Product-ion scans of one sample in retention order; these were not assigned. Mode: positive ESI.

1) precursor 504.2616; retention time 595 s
top [>50%]: m/z 504.262
mid [5-20%]: m/z 486.252 502.308

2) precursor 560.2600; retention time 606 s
top [>50%]: m/z 560.262
low [<5%]: m/z 542.247

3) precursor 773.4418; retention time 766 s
top [>50%]: m/z 773.443
mid [5-20%]: m/z 185.119
low [<5%]: m/z 167.107 226.953 425.320

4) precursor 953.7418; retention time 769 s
top [>50%]: m/z 953.743
mid [5-20%]: m/z 200.954 226.951 297.297
low [<5%]: m/z 179.003

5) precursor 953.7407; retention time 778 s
top [>50%]: m/z 953.743
mid [5-20%]: m/z 200.953
low [<5%]: m/z 158.964 179.004 193.054 226.953 277.149 297.297 311.314 445.332 529.431 698.614 950.819

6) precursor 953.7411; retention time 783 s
top [>50%]: m/z 953.744
low [<5%]: m/z 200.952 226.952 267.033 278.147 297.299 298.298 381.391 529.427 530.429

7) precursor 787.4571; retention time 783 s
top [>50%]: m/z 787.459
mid [5-20%]: m/z 413.265
low [<5%]: m/z 167.107 181.125 185.119 199.133 200.137 200.952 310.926 378.913 383.241 393.297 394.301 405.225 411.310 414.268 415.273 589.334 590.332 603.348 783.494 785.501

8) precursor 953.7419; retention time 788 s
top [>50%]: m/z 953.744
low [<5%]: m/z 193.055 200.953 226.952 267.035 277.148 278.146 297.297 311.311 312.316 446.337 505.299 529.423 530.428 531.434 697.616 951.826

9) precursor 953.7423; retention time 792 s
top [>50%]: m/z 953.745
low [<5%]: m/z 158.966 179.003 200.953 226.953 297.296 311.314 431.284 529.430 530.432 697.613

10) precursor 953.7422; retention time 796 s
top [>50%]: m/z 953.744
low [<5%]: m/z 158.964 179.002 193.054 200.953 226.953 297.298 311.313 381.391 445.333 447.329 529.429 697.614 949.821 951.810

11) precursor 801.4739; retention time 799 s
top [>50%]: m/z 801.475
mid [5-20%]: m/z 199.133 200.953 216.940 326.916
low [<5%]: m/z 190.942 413.265 796.517

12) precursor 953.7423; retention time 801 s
top [>50%]: m/z 953.744
low [<5%]: m/z 158.967 179.002 193.054 200.953 226.951 277.148 297.298 311.311 445.334 529.427 949.826

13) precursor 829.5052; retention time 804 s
top [>50%]: m/z 829.505
mid [5-20%]: m/z 226.951 352.916 441.299
low [<5%]: m/z 181.123 216.942 420.900 442.304 462.890

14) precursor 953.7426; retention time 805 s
top [>50%]: m/z 953.743
low [<5%]: m/z 158.966 193.053 200.953 226.952 278.149 297.297 298.300 311.311 337.114 431.283 445.336 446.334 529.429 530.425 950.831

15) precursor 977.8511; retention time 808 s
top [>50%]: m/z 977.853
mid [5-20%]: m/z 200.952
low [<5%]: m/z 158.966 226.953 937.855 938.866 939.869 940.859

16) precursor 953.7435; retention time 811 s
top [>50%]: m/z 953.745
low [<5%]: m/z 158.964 179.005 193.052 200.953 226.952 297.297 298.299 315.309 381.388 441.297 445.336 529.427 547.442 698.617 951.824

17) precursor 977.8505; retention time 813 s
top [>50%]: m/z 977.853
low [<5%]: m/z 158.964 200.952 226.952 572.863 937.860 938.868 939.860 940.862

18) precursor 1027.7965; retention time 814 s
top [>50%]: m/z 1025.801 1027.799
mid [5-20%]: m/z 200.954 226.951 1022.862
low [<5%]: m/z 615.500

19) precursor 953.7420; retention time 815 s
top [>50%]: m/z 953.744
low [<5%]: m/z 179.002 180.002 193.016 200.953 226.951 237.078 297.296 311.313 312.316 381.386 529.426 530.432 697.616 699.625 950.822 951.724 951.817

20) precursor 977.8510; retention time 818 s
top [>50%]: m/z 977.853
low [<5%]: m/z 158.966 200.952 226.952 937.865 938.862 939.861 940.867

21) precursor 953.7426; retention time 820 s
top [>50%]: m/z 953.743
mid [5-20%]: m/z 297.297
low [<5%]: m/z 179.003 200.953 226.950 237.081 253.021 263.097 278.150 311.312 445.334 529.427 530.428 531.422 547.437 951.725

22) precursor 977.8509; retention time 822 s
top [>50%]: m/z 977.852
low [<5%]: m/z 158.965 200.953 226.951 937.857 938.862 939.863 940.871

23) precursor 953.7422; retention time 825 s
top [>50%]: m/z 953.745
low [<5%]: m/z 179.002 193.019 200.952 226.952 297.298 311.313 312.318 445.332 529.429 530.428 531.429 603.488 716.619 949.827 950.816

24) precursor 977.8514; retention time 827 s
top [>50%]: m/z 977.854
low [<5%]: m/z 179.005 200.951 226.952 937.861 938.864 939.858 940.873 975.835

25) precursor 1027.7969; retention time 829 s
top [>50%]: m/z 1027.799
high [20-50%]: m/z 1025.802
mid [5-20%]: m/z 226.951
low [<5%]: m/z 158.966 200.952 297.299 1023.856

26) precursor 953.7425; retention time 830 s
top [>50%]: m/z 953.744
low [<5%]: m/z 158.967 179.003 193.053 200.952 226.952 263.093 277.148 297.297 298.299 311.314 445.335 446.342 447.335 529.431 530.431 698.614 950.827 951.872

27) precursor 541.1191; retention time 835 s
top [>50%]: m/z 541.119
mid [5-20%]: m/z 147.067 281.051 282.051 283.049
low [<5%]: m/z 148.069 149.047 200.953 207.033 208.033 221.085 222.085 265.019 284.049 299.061 300.062 301.058 326.966 327.966 328.963 329.963 341.016 342.019 343.014 415.035 416.035 417.034 418.032

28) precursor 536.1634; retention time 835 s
top [>50%]: m/z 281.051
high [20-50%]: m/z 147.067 282.052 326.966
mid [5-20%]: m/z 207.034 221.085 283.048 299.062 327.965 341.017 415.036
low [<5%]: m/z 148.068 149.047 223.064 265.020 300.062 328.963 342.018 344.976 416.036 417.035

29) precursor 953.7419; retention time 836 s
top [>50%]: m/z 953.744
low [<5%]: m/z 158.967 179.001 200.953 226.951 297.295 311.312 431.283 446.337 529.427 530.430 950.829

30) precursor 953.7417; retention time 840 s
top [>50%]: m/z 953.744
low [<5%]: m/z 158.965 179.002 193.053 200.953 226.953 267.035 297.298 298.299 311.312 312.316 381.387 529.430 530.429 531.427 548.437 699.620 950.816

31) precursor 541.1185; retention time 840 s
top [>50%]: m/z 541.119
high [20-50%]: m/z 282.052
mid [5-20%]: m/z 147.068 200.952 281.051 283.049 328.963
low [<5%]: m/z 148.068 158.967 190.942 191.002 207.033 208.032 216.942 221.085 284.049 299.061 300.063 301.058 326.966 327.965 341.017 342.018 343.012 344.973 415.036 416.037

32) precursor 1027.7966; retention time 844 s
top [>50%]: m/z 1025.802 1027.799
mid [5-20%]: m/z 158.966 200.954 226.952 249.079 1023.856
low [<5%]: m/z 297.298 501.361

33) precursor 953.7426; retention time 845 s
top [>50%]: m/z 953.744
low [<5%]: m/z 158.966 179.001 200.952 226.950 253.018 277.147 297.296 311.315 315.309 381.389 382.393 445.331 529.428 530.429 531.427 949.820 950.833

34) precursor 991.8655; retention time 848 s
top [>50%]: m/z 991.868
mid [5-20%]: m/z 158.966 226.951 341.015 355.070
low [<5%]: m/z 281.051 429.088 940.866

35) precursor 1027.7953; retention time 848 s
top [>50%]: m/z 1025.802 1027.796
mid [5-20%]: m/z 226.951
low [<5%]: m/z 200.955

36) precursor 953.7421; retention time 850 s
top [>50%]: m/z 953.744
low [<5%]: m/z 180.000 193.052 200.952 226.954 263.091 267.036 277.146 297.299 311.313 315.306 329.320 381.392 431.282 432.281 529.426 530.429 532.426 537.325 950.828 951.719

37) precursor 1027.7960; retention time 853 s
top [>50%]: m/z 1025.802 1027.799
mid [5-20%]: m/z 158.965 200.954 226.953 297.298 1022.867

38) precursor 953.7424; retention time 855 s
top [>50%]: m/z 953.743
low [<5%]: m/z 179.001 193.053 200.954 226.952 277.146 278.148 297.297 298.299 311.311 315.308 329.325 431.280 519.315 529.425 530.430 547.437 951.721

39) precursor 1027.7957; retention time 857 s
top [>50%]: m/z 1025.801 1027.800
mid [5-20%]: m/z 226.952 297.297
low [<5%]: m/z 249.078

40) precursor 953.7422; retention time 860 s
top [>50%]: m/z 953.743
low [<5%]: m/z 193.016 193.054 200.954 226.951 263.096 277.144 297.297 298.301 311.310 312.315 329.324 371.317 381.390 431.283 445.334 529.431 530.429 697.616 950.814

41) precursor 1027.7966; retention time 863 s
top [>50%]: m/z 1025.802 1027.800
mid [5-20%]: m/z 200.953 226.952
low [<5%]: m/z 158.966 615.498

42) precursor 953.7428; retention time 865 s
top [>50%]: m/z 953.743
low [<5%]: m/z 179.002 193.053 200.951 226.950 263.096 267.033 297.297 298.299 299.292 311.312 312.315 315.308 445.333 529.426 530.431 546.865 697.614 949.843 950.815 951.819

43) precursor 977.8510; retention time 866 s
top [>50%]: m/z 977.853
low [<5%]: m/z 200.953 226.953 504.876 937.861 938.866

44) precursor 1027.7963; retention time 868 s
top [>50%]: m/z 1025.802 1027.798
mid [5-20%]: m/z 158.965 200.953 226.954 1023.875

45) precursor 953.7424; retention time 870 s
top [>50%]: m/z 953.744
low [<5%]: m/z 158.965 179.003 193.053 200.953 226.951 277.148 297.298 298.297 311.310 312.313 371.318 381.392 445.332 446.335 505.300 529.428 546.867 715.622 950.817 951.837

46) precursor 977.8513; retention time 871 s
top [>50%]: m/z 977.853
low [<5%]: m/z 200.953 226.951 937.857 938.860

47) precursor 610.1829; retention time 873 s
top [>50%]: m/z 221.085 266.999 281.051 355.069
high [20-50%]: m/z 356.070 400.984
mid [5-20%]: m/z 147.068 222.086 267.999 268.996 282.052 283.049 285.009 299.061 326.965 357.068 401.984 402.982 415.036
low [<5%]: m/z 200.953 207.033 223.082 239.095 327.967 341.018 358.066 416.036 417.034

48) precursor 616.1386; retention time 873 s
top [>50%]: m/z 616.139
mid [5-20%]: m/z 147.068 221.085 222.086 223.082 266.999 267.999 268.997 281.051 282.052 283.049 355.070 356.069 357.067 358.068 402.981
low [<5%]: m/z 207.034 269.997 284.049 285.009 286.010 326.965 328.964 400.985 401.984 403.983 404.978 417.034

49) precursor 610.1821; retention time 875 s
top [>50%]: m/z 221.085 266.999 281.052 355.069
high [20-50%]: m/z 356.070 357.068 400.984
mid [5-20%]: m/z 147.068 200.952 207.033 222.086 223.082 267.999 268.996 282.052 283.051 285.010 299.063 326.966 401.986 402.982 415.037
low [<5%]: m/z 149.047 239.095 327.966 341.018 358.069 416.036

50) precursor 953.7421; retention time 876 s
top [>50%]: m/z 953.745
low [<5%]: m/z 158.965 180.002 200.952 209.049 226.951 267.035 297.297 311.314 315.309 431.283 445.335 446.333 478.880 529.428 530.433 698.615 949.821

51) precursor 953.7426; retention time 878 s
top [>50%]: m/z 953.745
low [<5%]: m/z 158.966 179.002 193.019 193.056 200.953 226.953 297.297 298.300 311.313 315.306 329.323 381.392 445.335 446.336 529.428 530.435 603.472 949.832 951.866

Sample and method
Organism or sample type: Streptomyces
Instrument: Bruker maXis ESI Quadrupole TOF
Preparation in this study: Strains grown on YPM agar up to 14 days; agar cores extracted with MeOH, SPE (Evolute ABN), C18 UPLC with water/MeOH 0.1% formic acid gradient, Bruker maXis Q-TOF positive ESI, m/z 150-1550.
Material: agar culture extract
Medium: YPM agar
Extract: methanol, solid phase extraction
Tags: Streptomyces, Insect-associated
